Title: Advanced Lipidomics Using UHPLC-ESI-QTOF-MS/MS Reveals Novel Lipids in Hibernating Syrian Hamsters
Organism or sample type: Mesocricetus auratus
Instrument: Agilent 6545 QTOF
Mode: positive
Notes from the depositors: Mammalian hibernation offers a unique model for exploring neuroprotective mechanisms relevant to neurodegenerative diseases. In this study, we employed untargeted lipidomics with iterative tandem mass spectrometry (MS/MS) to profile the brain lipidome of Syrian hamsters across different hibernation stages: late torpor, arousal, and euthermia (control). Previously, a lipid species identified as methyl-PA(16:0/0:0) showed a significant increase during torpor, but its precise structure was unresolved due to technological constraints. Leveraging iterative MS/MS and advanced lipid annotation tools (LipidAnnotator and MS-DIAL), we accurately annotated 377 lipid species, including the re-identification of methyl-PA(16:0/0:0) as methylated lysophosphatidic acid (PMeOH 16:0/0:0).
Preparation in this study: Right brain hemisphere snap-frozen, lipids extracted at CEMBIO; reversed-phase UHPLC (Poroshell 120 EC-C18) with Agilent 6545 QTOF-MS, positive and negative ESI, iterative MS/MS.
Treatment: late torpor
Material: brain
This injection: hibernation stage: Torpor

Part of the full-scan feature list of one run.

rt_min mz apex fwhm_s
11.76 814.712 6.7e3 4
11.76 526.431 5.1e3 425
11.76 369.428 4.7e3 47
11.76 642.546 3.8e3 6
11.77 806.606 7.7e3 7
11.79 780.591 1.7e5 4
11.79 548.504 1.7e5 5
11.79 802.572 4.9e4 5
11.79 824.554 2.1e4 5
11.79 475.415 1.7e4 5
11.79 589.530 1.2e4 5
11.79 818.648 9.3e3 5
11.79 807.601 8.9e3 6
11.79 438.379 6.4e3 424
11.79 668.560 5.8e3 5
11.79 776.619 5.8e3 5
11.79 419.352 5.4e3 5
11.79 796.664 4.9e3 6
11.79 906.557 3.8e3 5
11.82 802.634 1.2e4 4
11.82 704.559 5.1e3 4
11.84 752.556 3.1e4 5
11.84 686.572 2.8e4 4
11.84 691.527 1.4e4 3
11.84 774.539 1.3e4 4
11.84 589.461 1.1e4 27
11.84 772.621 6.5e3 6
11.86 730.576 1.2e5 5
11.86 788.627 2.4e4 4
11.86 526.519 7.8e3 9
11.86 727.595 7.6e3 5
11.86 798.641 7.1e3 6
11.86 644.561 5.5e3 7
11.86 605.455 4.2e3 28
11.87 848.661 6.9e5 4
11.87 884.732 5.9e5 4
11.87 826.679 5.6e5 4
11.87 822.645 4.9e5 4
11.87 808.668 4.1e5 4
11.87 858.716 3.6e5 4
11.87 800.663 3.5e5 4
11.87 782.652 2.8e5 4
11.87 756.592 1.9e5 4
11.87 814.645 3.3e4 4
11.87 778.572 3.2e4 6
11.87 864.632 2.5e4 4
11.87 1649.315 1.8e4 3
11.87 838.618 1.6e4 4
11.87 748.622 1.3e4 5
11.87 646.612 1.2e4 4
11.87 930.661 1.0e4 5
11.87 638.608 9.3e3 4
11.87 620.597 8.9e3 7
11.87 904.646 7.3e3 5
11.87 665.628 6.2e3 5
11.87 670.578 5.8e3 4
11.89 774.637 2.4e4 6
11.89 640.588 1.3e4 26
11.89 409.320 4.6e3 14
11.89 881.565 4.3e3 13
11.89 946.656 3.9e3 5
11.91 873.267 3.9e4 3
11.91 617.512 2.5e4 4
11.91 612.556 1.9e4 4
11.91 832.240 1.6e4 3
11.91 581.562 1.2e4 13
11.91 834.239 1.1e4 3
11.91 577.519 1.0e4 4
11.91 627.534 8.7e3 5
11.91 464.358 6.5e3 427
11.91 533.443 5.1e3 36
11.91 633.485 4.4e3 3
11.91 149.023 3.6e3 142
11.91 600.469 3.6e3 78
11.92 652.636 3.1e5 4
11.92 662.573 1.7e5 4
11.92 667.528 9.5e4 4
11.92 594.582 5.3e4 4
11.92 576.571 3.1e4 4
11.92 616.564 2.5e4 4
11.92 683.501 1.9e4 4
11.92 782.606 1.4e4 4
11.92 703.598 1.2e4 4
11.92 341.304 5.7e3 4
11.92 522.597 5.4e3 21
11.92 603.534 3.7e3 4
11.94 832.666 3.7e5 4
11.94 810.683 2.3e5 4
11.94 868.736 1.6e5 5
11.94 678.651 3.2e4 5
11.94 806.648 3.2e4 3
11.94 792.671 2.9e4 4
11.94 785.667 1.1e4 5
11.94 638.572 6.2e3 5
11.94 804.587 5.3e3 5
11.94 643.527 4.8e3 4
11.94 642.583 3.6e3 7
11.96 813.686 1.4e5 4
11.96 787.669 1.7e4 5
11.96 842.718 1.4e4 4
11.96 624.616 5.1e3 37
11.97 850.675 8.0e4 4
11.97 828.692 6.9e4 5
11.97 790.632 2.9e4 5
11.97 668.619 2.1e4 17
11.97 141.139 1.2e4 378
11.97 695.676 7.1e3 4
11.97 909.636 3.8e3 4
11.99 824.661 4.3e5 4
11.99 802.678 3.8e5 4
11.99 860.731 1.1e5 4
11.99 816.650 8.7e4 5
11.99 704.666 5.1e4 4
11.99 874.702 2.7e4 5
11.99 886.745 1.9e4 4
11.99 640.623 1.8e4 4
11.99 840.692 1.6e4 4
11.99 906.661 1.2e4 4
11.99 898.745 1.1e4 3
11.99 841.638 1.1e4 4
11.99 800.617 8.4e3 4
11.99 774.601 6.7e3 4
11.99 767.601 6.1e3 4
11.99 395.305 5.0e3 15
11.99 755.616 4.7e3 13
11.99 762.644 4.7e3 4
11.99 922.653 4.3e3 4
11.99 666.638 4.3e3 6
11.99 846.641 4.2e3 4
11.99 741.601 4.0e3 13
11.99 839.633 3.9e3 6
11.99 443.305 3.9e3 14
11.99 769.632 3.8e3 14
11.99 744.591 3.8e3 5
12.01 836.661 3.2e5 4
12.01 814.682 1.3e5 6
12.01 796.667 9.7e4 4
12.01 872.731 8.2e4 4
12.01 862.674 2.9e4 4
12.01 842.662 1.8e4 5
12.01 852.633 1.7e4 3
12.01 822.681 1.1e4 4
12.01 918.662 7.7e3 4
12.01 900.719 5.4e3 4
12.01 634.612 4.3e3 3
12.01 155.154 4.0e3 380
12.02 721.508 2.8e5 22
12.02 808.622 1.1e4 5
12.02 621.520 4.0e3 29
12.02 830.603 4.0e3 4
12.04 834.680 4.6e4 4
12.04 812.697 2.7e4 4
12.04 808.664 2.4e4 5
12.04 786.681 1.4e4 3
12.04 844.734 8.1e3 4
12.04 550.628 4.3e3 26
12.06 663.454 8.9e4 23
12.06 113.107 2.0e4 386
12.06 846.679 9.2e3 4
12.06 156.138 8.0e3 396
12.06 764.573 7.4e3 15
12.06 865.723 4.9e3 8
12.07 947.286 3.7e4 4
12.07 815.699 2.0e4 4
12.07 692.666 1.4e4 6
12.07 127.123 1.2e4 384
12.07 906.259 1.2e4 4
12.07 666.646 9.9e3 6
12.07 820.663 9.5e3 4
12.07 515.413 8.9e3 35
12.07 537.395 5.2e3 21
12.07 685.435 4.8e3 14
12.09 789.683 4.9e3 4
12.09 672.591 4.3e3 6
12.11 838.676 8.2e4 4
12.11 816.693 6.6e4 4
12.11 651.651 1.9e4 4
12.11 696.649 8.7e3 24
12.11 593.597 5.4e3 6
12.12 850.677 5.1e5 4
12.12 828.694 1.8e5 4
12.12 810.683 1.4e5 4
12.12 886.747 1.3e5 3
12.12 758.606 6.3e4 5
12.12 866.649 2.9e4 4
12.12 780.588 1.7e4 5
12.12 876.690 1.3e4 4
12.12 932.677 1.2e4 4
12.12 874.745 1.2e4 4
12.12 833.700 1.0e4 6
12.12 842.675 9.7e3 3
12.12 802.570 7.2e3 5
12.12 854.706 5.9e3 4
12.12 872.655 5.5e3 4
12.12 948.671 4.6e3 4
12.14 573.466 3.6e4 26
12.14 784.622 2.8e4 6
12.14 806.603 8.2e3 6
12.16 532.439 1.4e4 34
12.16 619.526 6.9e3 4
12.17 647.459 9.4e4 4
12.17 554.550 2.6e4 7
12.17 645.543 1.6e4 5
12.17 661.517 7.5e3 4
12.17 605.550 4.4e3 5
12.19 834.680 4.7e4 4
12.19 812.696 2.2e4 5
12.19 870.750 8.9e3 6
12.19 794.686 4.2e3 5
12.21 706.684 4.1e5 4
12.21 648.629 6.3e4 4
12.21 670.611 4.8e4 4
12.21 1021.305 3.1e4 4
12.21 630.618 2.8e4 4
12.21 981.278 8.8e3 4
12.21 980.278 8.2e3 4
12.21 686.585 8.1e3 4
12.21 622.613 5.1e3 4
12.22 680.666 2.2e4 4
12.22 802.668 4.2e3 6
12.24 852.691 1.4e5 4
12.24 830.708 7.6e4 4
12.24 609.593 1.1e4 15
12.24 868.663 9.8e3 4
12.24 888.760 6.9e3 4
12.24 934.692 4.2e3 4
12.26 864.690 1.4e4 4
12.26 795.632 5.5e3 4
12.26 842.709 4.6e3 4
12.26 824.704 4.0e3 9
12.26 697.610 3.7e3 9
12.26 790.675 3.6e3 4
12.27 878.817 8.2e3 7
12.29 815.704 8.4e3 6
12.31 836.695 1.8e4 4
12.31 628.375 1.1e4 5
12.31 814.713 8.4e3 4
12.31 844.679 7.6e3 7
12.31 872.765 4.3e3 4
12.31 870.694 3.9e3 5
12.31 589.530 3.7e3 24
12.32 708.697 1.2e4 4
12.32 650.644 3.9e3 4
12.34 1095.324 4.1e4 4
12.34 1055.297 1.1e4 4
12.34 1054.296 1.0e4 4
12.34 720.697 7.6e3 4
12.36 694.681 9.0e3 5
12.39 655.598 5.2e3 6
12.39 786.636 5.1e3 5
12.39 878.705 4.4e3 4
12.46 1169.342 5.3e4 4
12.46 1128.315 1.3e4 5
12.47 906.848 1.3e4 7
12.49 582.581 1.4e4 6
12.51 708.698 1.4e4 5
12.51 637.624 6.3e3 24
12.52 725.642 3.9e3 7
12.54 937.739 5.7e3 5
12.54 669.617 3.9e3 10
12.56 773.644 2.2e4 5
12.56 732.617 4.7e3 5
12.59 1243.361 5.4e4 4
12.59 1203.335 1.5e4 4
12.59 1202.334 1.2e4 4
12.62 757.650 2.9e5 4
12.62 699.596 3.2e4 4
12.62 721.577 9.8e3 5
12.69 683.629 5.3e3 6
12.71 934.879 5.8e3 10
12.72 1317.380 4.4e4 4
12.72 1276.352 1.1e4 4
12.76 879.775 3.7e3 23
12.77 853.682 4.8e4 5
12.77 812.655 7.2e3 5
12.77 795.628 4.0e3 4
12.84 665.655 5.8e3 23
12.84 753.671 3.9e3 8
12.86 1392.400 4.8e4 4
12.86 1391.398 3.3e4 4
12.86 1350.371 8.2e3 5
12.86 198.185 3.9e3 396
12.87 951.757 9.0e3 5
12.90 987.796 4.9e3 9
12.92 883.734 5.7e3 12
13.00 1466.418 3.1e4 4
13.00 1465.416 2.1e4 4
13.00 711.661 6.2e3 7
13.00 1424.389 5.6e3 4
13.07 897.750 5.2e3 15
13.14 989.812 5.6e3 9
13.15 1540.436 2.0e4 5
13.15 1539.434 1.3e4 5
13.15 1499.408 5.6e3 5
13.19 781.703 5.4e3 9
13.22 807.718 4.4e3 9
13.24 911.766 8.3e3 14
13.29 921.746 3.9e5 5
13.29 880.718 4.3e4 5
13.29 863.690 1.5e4 5
13.29 885.673 1.4e4 5
13.29 833.734 6.6e3 11
13.29 901.647 6.4e3 5
13.32 1614.454 1.3e4 5
13.32 1613.452 6.7e3 5
13.32 859.749 4.1e3 12
13.32 693.686 4.0e3 21
13.34 937.796 5.8e3 6
13.34 925.780 4.6e3 16
13.37 992.831 5.5e3 11
13.37 795.718 5.2e3 13
13.39 739.692 6.6e3 6
13.42 821.734 5.9e3 12
13.45 991.828 8.0e3 11
13.45 847.749 6.1e3 13
13.49 741.653 3.6e3 6
13.50 1687.470 4.0e3 5
13.57 768.707 6.2e3 10
13.59 809.734 1.5e4 9
13.62 835.749 1.2e4 9
13.62 794.723 4.4e3 10
13.67 939.811 1.8e4 7
13.67 861.765 1.2e4 11
13.67 820.738 4.6e3 11
13.67 898.785 4.3e3 6
13.69 913.796 4.8e3 9
13.70 887.780 5.4e3 14
13.80 823.750 1.5e4 13
13.80 782.723 6.9e3 12
13.84 767.723 7.4e3 6
13.85 849.765 9.7e3 14
13.87 875.780 7.9e3 12
13.89 967.828 4.5e3 10
13.90 989.806 6.5e3 5
13.94 326.378 4.1e3 428
14.04 801.694 4.6e3 10
14.04 817.667 3.6e3 10
14.05 941.828 3.3e4 6
14.05 837.765 3.1e4 9
14.05 796.738 1.2e4 9
14.05 900.801 6.8e3 6
14.05 921.730 3.7e3 6
14.07 915.812 1.1e4 8
14.07 905.757 3.9e3 6
14.09 822.754 4.7e3 11
14.09 848.769 3.8e3 11
14.10 863.781 1.4e4 11
14.10 889.796 1.1e4 12
14.29 877.796 6.9e3 15
14.30 851.781 2.3e4 14
14.30 810.754 7.8e3 15
14.35 795.755 3.7e3 6
14.54 943.844 5.9e4 6
14.54 907.772 5.9e3 7
14.54 923.746 5.9e3 7
14.55 917.828 2.0e4 8
14.55 902.817 1.2e4 6
14.55 876.801 5.0e3 9
14.57 891.812 1.2e4 10
14.59 865.797 4.5e4 9
14.59 850.785 3.9e3 10
14.60 824.770 1.3e4 9
14.60 829.725 5.2e3 9
14.60 845.699 4.9e3 9
14.60 184.170 4.0e3 393
14.90 879.812 8.5e3 17
14.94 125.107 3.2e4 501
14.94 332.331 4.6e3 438
14.95 402.357 7.4e3 432
15.19 945.858 5.9e3 9
15.22 919.843 4.9e3 10
15.24 852.801 7.1e3 8
15.25 893.828 1.9e4 9
15.29 111.092 2.3e4 499
15.70 139.123 1.6e4 470
15.82 130.159 9.2e3 433
16.02 921.859 1.9e4 9
16.02 880.832 6.5e3 9
16.15 304.300 1.1e4 507
16.93 949.891 2.1e4 10
16.93 908.864 6.7e3 10
17.05 505.386 4.0e3 425
17.20 116.144 6.1e3 382
17.23 110.096 8.9e3 386
17.53 153.139 4.9e3 435
17.63 105.029 4.2e3 351
17.67 124.112 4.6e3 386
17.68 170.154 1.5e4 396
17.78 213.009 8.0e3 350
17.78 103.131 5.3e3 388
17.88 138.128 6.4e3 385
17.95 241.003 1.3e4 352
17.95 104.992 6.6e3 360
17.97 268.998 9.9e3 325
17.98 102.128 8.4e4 388
18.03 164.921 6.3e3 6
18.05 108.904 4.3e3 7
18.05 106.905 3.9e3 7
